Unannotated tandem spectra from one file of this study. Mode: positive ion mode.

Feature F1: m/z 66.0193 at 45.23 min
VS, over 60%: [65.9652]
S, 25 to 60%: [65.9446]

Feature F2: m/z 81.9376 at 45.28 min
VS, over 60%: [40.9870, 41.0384, 53.0385, 55.0563, 77.0371]
S, 25 to 60%: [55.9338]

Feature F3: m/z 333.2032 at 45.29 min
VS, over 60%: [67.0541, 333.2023]
S, 25 to 60%: [43.0554, 80.0208, 83.0344, 95.0108, 95.0477, 97.0645, 102.0909, 105.0653, 137.0253, 145.0634, 147.1148, 151.0175, 165.0494, 175.1080, 181.1199, 183.0651, 184.1225, 189.0084, 189.1253, 190.8713, 210.8832, 220.0452, 231.1055, 273.0537, 273.1423]
M, 5 to 25%: [55.0540, 137.0914, 150.9802, 197.1266, 217.1245, 239.0943, 255.2050, 275.1564, 291.9556]

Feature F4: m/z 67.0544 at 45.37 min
VS, over 60%: [41.0390]
S, 25 to 60%: [67.0535]
M, 5 to 25%: [40.0172]
W, up to 5%: [41.0661]

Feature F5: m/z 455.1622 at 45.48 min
VS, over 60%: [261.1131]
M, 5 to 25%: [113.0685, 130.1561, 142.9332, 172.9724, 226.1529, 233.1511, 259.0873, 262.1136, 321.1337, 352.1247]
W, up to 5%: [57.0700, 69.0688, 104.1080, 115.0338, 125.0941, 137.0955, 149.0902, 163.1443, 179.1806, 204.0377, 211.0897, 224.1289, 232.9971, 237.1070, 237.1544, 294.1034, 306.1631, 312.1404, 324.9362, 326.0521, 335.0015, 349.1342, 386.0460, 411.1889, 413.9878]

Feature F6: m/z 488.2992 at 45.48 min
VS, over 60%: [488.2981]
M, 5 to 25%: [46.0654, 64.9781, 119.9239, 152.9690, 157.1183, 202.9976, 284.1147]
W, up to 5%: [59.0511, 74.0963, 123.0803, 159.0739, 160.0939, 163.0718, 164.0805, 180.0989, 189.0303, 200.0814, 219.0995, 239.1297, 299.1166, 302.0653, 307.1595, 312.0720, 322.1010, 353.8004, 368.1159, 380.1278, 406.1215, 413.2579, 418.7905, 425.0030, 430.2838, 435.1734, 438.2419, 470.2802]

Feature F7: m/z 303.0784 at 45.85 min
VS, over 60%: [134.9884, 146.9882, 149.0052]
S, 25 to 60%: [120.9726, 161.0035, 175.0203]
M, 5 to 25%: [51.9392, 95.0474, 97.9689, 107.0874, 109.0999, 113.0196, 119.0480, 121.1012, 122.9882, 129.9856, 132.9727, 132.9898, 143.9999, 161.0741, 162.0008, 162.8725, 166.0833, 173.0016, 179.1059, 180.0996, 192.0641, 215.1034, 217.0364, 221.0274, 227.1140, 229.1303, 231.1339, 243.1716, 262.0461, 278.0761]

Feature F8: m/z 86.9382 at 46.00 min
VS, over 60%: [40.9699, 41.0390, 44.0509, 53.9388, 69.9347, 70.9424]
S, 25 to 60%: [42.9653, 56.9638, 58.9305]
M, 5 to 25%: [43.0534, 56.9426]

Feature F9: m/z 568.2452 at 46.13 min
VS, over 60%: [568.2388]
M, 5 to 25%: [70.0651, 113.0579, 118.1216, 168.1395, 193.1456, 226.0895, 282.1073, 284.1153, 299.1393, 300.1389, 308.1647, 341.2335, 374.2766, 389.1667, 391.2429, 392.1465, 408.2073, 414.1232, 429.9803, 435.9728, 478.2074, 495.2254, 496.1925, 498.9815, 505.1311, 515.1833, 550.2168, 551.2332]
W, up to 5%: [139.0358, 229.9699, 369.1449, 393.2433, 470.2465, 488.2960, 538.2635]

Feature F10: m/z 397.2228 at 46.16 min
VS, over 60%: [59.0492, 70.0654, 71.0486, 81.0342, 84.0813, 245.1766, 337.0834, 379.2237]
S, 25 to 60%: [81.0695, 87.0313, 95.0447, 96.0158, 100.1116, 118.1221, 130.0828, 135.0428, 145.1008, 189.0482, 193.0857, 193.1210, 203.1024, 205.1197, 217.1238, 227.1390, 239.1126, 243.0240, 251.1403, 290.1239, 290.2187, 295.0167, 295.0952, 310.0215, 318.2019, 339.0001, 365.0970, 383.1252]

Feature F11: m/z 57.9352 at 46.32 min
VS, over 60%: [57.9352]
M, 5 to 25%: [42.0346, 55.9340, 56.0504]
W, up to 5%: [42.2695, 43.0419, 43.0520]

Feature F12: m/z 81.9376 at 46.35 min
VS, over 60%: [41.0398]
S, 25 to 60%: [54.0338, 66.0462, 79.0552]
M, 5 to 25%: [78.0401, 81.9392]

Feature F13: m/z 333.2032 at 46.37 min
VS, over 60%: [121.0990, 213.1286, 333.2025]
S, 25 to 60%: [44.0200, 79.0554, 85.0635, 93.0704, 99.0818, 111.1138, 113.0601, 119.0862, 133.0639, 133.0989, 135.0787, 136.9288, 153.0497, 183.0767, 188.0670, 201.0885, 225.0984, 243.1702, 246.0915, 277.1760, 283.1069]
M, 5 to 25%: [57.0704, 84.0074, 88.9771, 129.0900, 173.0936, 203.1414, 241.0924, 253.0993, 260.8932, 285.8004, 297.1152, 315.1141]

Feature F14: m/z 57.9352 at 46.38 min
VS, over 60%: [57.9352]
M, 5 to 25%: [41.2683, 42.0347, 43.0424]
W, up to 5%: [41.0280, 43.4535, 55.9339, 56.0489]

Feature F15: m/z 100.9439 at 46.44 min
VS, over 60%: [72.9373]
S, 25 to 60%: [55.9348]
M, 5 to 25%: [44.0504, 55.0545]
W, up to 5%: [56.9425, 72.0811, 73.9380]

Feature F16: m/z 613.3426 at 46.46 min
VS, over 60%: [581.2361, 613.3401]
S, 25 to 60%: [437.3094]
M, 5 to 25%: [71.0507, 79.0556, 85.0289, 85.0626, 121.1017, 142.0192, 164.0773, 436.3037, 482.1306, 507.7720, 537.2411, 582.2449]
W, up to 5%: [70.0635, 144.1009, 155.0772, 157.0444, 171.1132, 223.0883, 283.8629, 356.0646, 364.9942, 365.2361, 377.2261, 412.1860, 425.1507, 435.2182, 452.1183, 479.2418, 535.0505, 560.2681, 567.1562, 593.2880, 605.2980]

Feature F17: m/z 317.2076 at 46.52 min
VS, over 60%: [43.0550, 86.0312, 91.0533, 93.0690, 194.1173, 263.1621]
S, 25 to 60%: [70.9565, 85.0271, 85.1030, 117.0645, 121.0995, 123.0777, 129.0661, 147.1140, 159.0416, 164.0726, 177.1265, 189.1615, 217.1554, 221.0988, 241.1599, 253.1956, 271.1321, 272.0831, 299.1560, 299.1950, 317.2076]
M, 5 to 25%: [79.0529, 86.1037, 120.9618, 166.0507, 177.0896, 189.1198, 209.1330, 217.1131, 259.1212]

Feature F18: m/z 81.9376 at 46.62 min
VS, over 60%: [41.0390, 49.9456]
S, 25 to 60%: [53.0394, 55.0549, 80.0575]
M, 5 to 25%: [49.9712]

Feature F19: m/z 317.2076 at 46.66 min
VS, over 60%: [71.0839, 129.0709, 180.0990, 240.1036, 275.1578, 299.1960]
S, 25 to 60%: [73.0656, 79.0553, 83.0488, 85.0257, 107.0461, 123.0805, 154.0138, 160.0134, 163.1090, 169.1203, 177.0921, 188.9875, 199.1470, 201.0568, 207.0674, 211.0701, 213.1252, 227.7889, 229.0950, 243.1696, 245.1267, 245.1514, 248.1578, 256.1479, 257.0349, 258.0315, 262.1652, 281.1518, 286.8365, 299.1276]

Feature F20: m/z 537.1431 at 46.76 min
VS, over 60%: [361.1075]
S, 25 to 60%: [537.1422]
M, 5 to 25%: [362.1071, 403.1206, 519.2100]
W, up to 5%: [43.0188, 86.0953, 113.9630, 213.0842, 221.0848, 243.1337, 257.2172, 281.0528, 281.1725, 282.0531, 329.1497, 343.1023, 344.1877, 359.0885, 360.0977, 360.2169, 361.2244, 365.2536, 419.1922, 454.7736, 473.2508, 487.1230, 519.1317]

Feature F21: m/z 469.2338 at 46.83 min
VS, over 60%: [441.2233]
S, 25 to 60%: [469.2299]
M, 5 to 25%: [123.0808, 124.0818, 157.8724, 166.0936, 229.0692, 335.1440, 412.2099, 426.2131]
W, up to 5%: [64.9776, 107.0104, 137.0523, 157.0860, 167.0666, 168.1377, 177.1243, 183.1109, 231.1741, 247.9578, 258.1112, 273.1443, 278.8817, 352.1465, 378.0885, 387.0102, 396.1392, 409.2542, 412.7003, 425.0151, 437.3091, 442.2259, 451.1582]

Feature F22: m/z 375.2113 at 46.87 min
VS, over 60%: [375.2143]
M, 5 to 25%: [43.0176, 71.0489, 81.0316, 85.0659, 93.0707, 95.0480, 99.0456, 101.0593, 109.0998, 113.9991, 116.0914, 135.0733, 145.1000, 159.1142, 173.0954, 179.0503, 185.0599, 197.0803, 209.0217, 227.1220, 227.1399, 240.1472, 240.1665, 258.8329, 259.0785, 261.0826, 261.1108, 261.8839, 263.2198, 273.1459, 278.1521, 280.2151, 313.1594, 325.8188, 357.1707]

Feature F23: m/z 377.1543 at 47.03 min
VS, over 60%: [377.1537]
M, 5 to 25%: [62.9814, 104.9914, 118.9719, 201.1197, 203.1019, 210.8276, 317.0862, 359.1424, 359.2070]
W, up to 5%: [40.9997, 69.0710, 84.0801, 85.0275, 96.9719, 99.0426, 109.0635, 116.9913, 142.9448, 144.9881, 159.0028, 160.9794, 167.0496, 177.0735, 178.9867, 184.1288, 186.8584, 211.0371, 243.1329, 259.0834, 267.1009, 303.0135, 322.1383, 327.0125, 345.1665, 359.0524]

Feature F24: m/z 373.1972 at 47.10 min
VS, over 60%: [373.1927]
S, 25 to 60%: [44.0503, 55.0539, 81.0691, 93.0014, 121.0998, 135.0792, 136.9294, 139.0062, 143.0680, 149.0950, 159.1159, 164.0684, 185.1319, 187.1483, 227.0762, 227.1373, 285.1213, 294.8019, 312.2966, 355.2637, 356.1798]
M, 5 to 25%: [126.0986, 131.0823, 135.1120, 216.9302, 217.0883, 220.9423, 239.0684, 253.8184, 267.0992, 275.1996, 311.1912, 341.2090, 355.1084, 355.1587]

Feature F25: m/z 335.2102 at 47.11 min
VS, over 60%: [57.0703, 71.0862, 335.2136]
S, 25 to 60%: [58.9618, 67.0541, 70.0722, 83.0855, 93.0348, 95.0854, 97.0622, 123.1150, 135.0790, 135.1160, 139.1098, 141.0868, 147.0787, 161.1303, 163.0073, 167.0663, 185.0897, 185.1329, 193.0277, 193.0843, 202.1204, 209.1570, 210.8165, 217.1524, 220.0616, 225.0880, 241.0952, 251.0307, 263.1759, 271.1782, 279.9833, 303.0680, 317.1693]

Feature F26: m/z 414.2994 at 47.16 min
VS, over 60%: [76.0386, 339.2677, 414.2975]
S, 25 to 60%: [67.0555, 91.0534, 100.1114, 111.0816, 115.9578, 120.0108, 123.0412, 133.1028, 139.1138, 151.1139, 157.0975, 161.1296, 163.1472, 185.0994, 196.8910, 201.1619, 207.1316, 217.0837, 222.0592, 233.1558, 243.0402, 250.1324, 252.1514, 280.1861, 293.7986, 297.8979, 298.1409, 300.1289, 302.9789, 305.8798, 321.2529, 324.8029, 396.3086]

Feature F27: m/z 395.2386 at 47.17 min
VS, over 60%: [395.2394]
M, 5 to 25%: [46.0365, 81.0321, 119.0850, 121.0636, 123.0326, 167.0285, 181.1033, 184.9966, 201.1653, 215.1006, 219.1766, 234.0658, 237.0358, 274.7967, 283.0638, 289.2304, 298.1950, 305.7736, 308.1104, 334.1078, 347.7254, 350.1933, 377.0806, 377.1848, 380.0014]
W, up to 5%: [111.0811, 153.0869, 227.0222, 241.8711, 248.9062, 285.1583, 306.1538, 318.1427, 325.1052, 336.0855]

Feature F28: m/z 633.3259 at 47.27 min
VS, over 60%: [325.1506, 331.1590, 633.3215]
M, 5 to 25%: [189.0942, 202.0803, 212.1046, 230.1254, 239.1208, 240.0998, 241.1545, 254.1232, 278.1700, 303.1316, 313.1161, 316.1193, 326.1526, 331.1123, 335.1251, 427.1483, 446.2353, 456.3244, 457.2180, 457.2834, 498.1528, 499.0162, 511.8752, 528.7297, 589.7076, 606.5187, 611.0034, 615.2430, 618.0800]
W, up to 5%: [299.1323, 339.1836, 526.0866, 589.4145]

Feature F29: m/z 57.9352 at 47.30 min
VS, over 60%: [57.9350]
S, 25 to 60%: [42.0345]
M, 5 to 25%: [43.0426]
W, up to 5%: [41.0388]

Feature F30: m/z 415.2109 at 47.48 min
VS, over 60%: [415.2090]
S, 25 to 60%: [107.0084, 185.0958, 397.1956]
M, 5 to 25%: [43.0537, 105.0671, 111.0776, 113.0585, 123.0431, 123.1152, 129.0872, 132.0985, 149.0900, 178.1309, 181.1604, 194.0518, 195.1025, 198.1146, 209.0693, 221.0828, 229.0894, 247.1277, 247.8168, 256.9153, 257.0886, 259.0385, 280.8101, 283.1384, 291.1145, 295.0557, 295.1938, 297.2054, 332.7240, 353.9978, 359.2564, 371.0930]

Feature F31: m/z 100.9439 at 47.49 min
VS, over 60%: [72.9369]
S, 25 to 60%: [55.9345]
M, 5 to 25%: [44.0500]
W, up to 5%: [41.0392, 55.0552, 72.0804]

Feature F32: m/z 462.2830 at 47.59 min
VS, over 60%: [209.1301]
S, 25 to 60%: [157.0995, 215.1405, 227.1417, 319.2314, 333.2204, 408.2455, 426.2636]
M, 5 to 25%: [81.0719, 83.0441, 86.0959, 95.0842, 97.0664, 100.1139, 109.0667, 119.0482, 125.0954, 130.0474, 158.0749, 178.0414, 197.1267, 213.1046, 218.0333, 219.1359, 259.1487, 285.0912, 297.1197, 303.0793, 306.2043, 315.2068, 351.2241, 381.2597, 401.2600, 404.1601, 431.1795, 445.1923]

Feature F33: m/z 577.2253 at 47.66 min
VS, over 60%: [401.1894]
M, 5 to 25%: [402.1924, 577.2214]

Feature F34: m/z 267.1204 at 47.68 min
VS, over 60%: [69.0292, 121.0592]
S, 25 to 60%: [85.0233, 93.0646]
M, 5 to 25%: [41.0345, 43.0146, 43.0507, 45.0299, 55.0134, 55.0499, 57.0297, 61.0244, 71.0433, 77.0332, 81.0291, 83.0441, 91.0335, 91.0484, 99.0405, 105.0636, 111.0366]
W, up to 5%: [51.0183, 53.0344, 59.0435, 69.0637, 71.0793, 73.0234, 74.0280, 94.9528, 107.0814, 114.9790, 129.0473, 142.0707, 207.0630, 207.0925, 223.1242]

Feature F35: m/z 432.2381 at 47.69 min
VS, over 60%: [46.0615]
S, 25 to 60%: [105.0645]
M, 5 to 25%: [121.0598]

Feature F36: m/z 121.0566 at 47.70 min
VS, over 60%: [77.0340, 91.0489, 94.0345]
S, 25 to 60%: [67.0251, 93.0646]
M, 5 to 25%: [43.0251, 51.0187, 79.0486, 106.0593]
W, up to 5%: [42.0298, 52.0143, 55.0127, 56.9305, 62.9781, 65.0347, 72.9817, 78.0400]

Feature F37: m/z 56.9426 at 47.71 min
VS, over 60%: [42.0273]

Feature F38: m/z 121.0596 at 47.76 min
VS, over 60%: [77.0295, 94.0304]
S, 25 to 60%: [91.0449]
M, 5 to 25%: [43.0218, 51.0155, 52.0109, 65.0307, 67.0206, 93.0607]
W, up to 5%: [67.0448, 69.0364, 71.9199, 78.0368, 106.0554]

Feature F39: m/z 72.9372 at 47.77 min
VS, over 60%: [55.9266]
S, 25 to 60%: [44.0426]
M, 5 to 25%: [42.0269, 43.0474, 53.0303, 56.0421, 57.0488]
W, up to 5%: [55.0453, 58.0523]

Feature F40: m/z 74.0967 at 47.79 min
VS, over 60%: [46.0586]
S, 25 to 60%: [44.0431]
M, 5 to 25%: [41.0314, 45.0271, 55.9267]
W, up to 5%: [45.0492]

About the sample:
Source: Homo sapiens
Mass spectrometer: 6545 Q-TOF LC/MS
Study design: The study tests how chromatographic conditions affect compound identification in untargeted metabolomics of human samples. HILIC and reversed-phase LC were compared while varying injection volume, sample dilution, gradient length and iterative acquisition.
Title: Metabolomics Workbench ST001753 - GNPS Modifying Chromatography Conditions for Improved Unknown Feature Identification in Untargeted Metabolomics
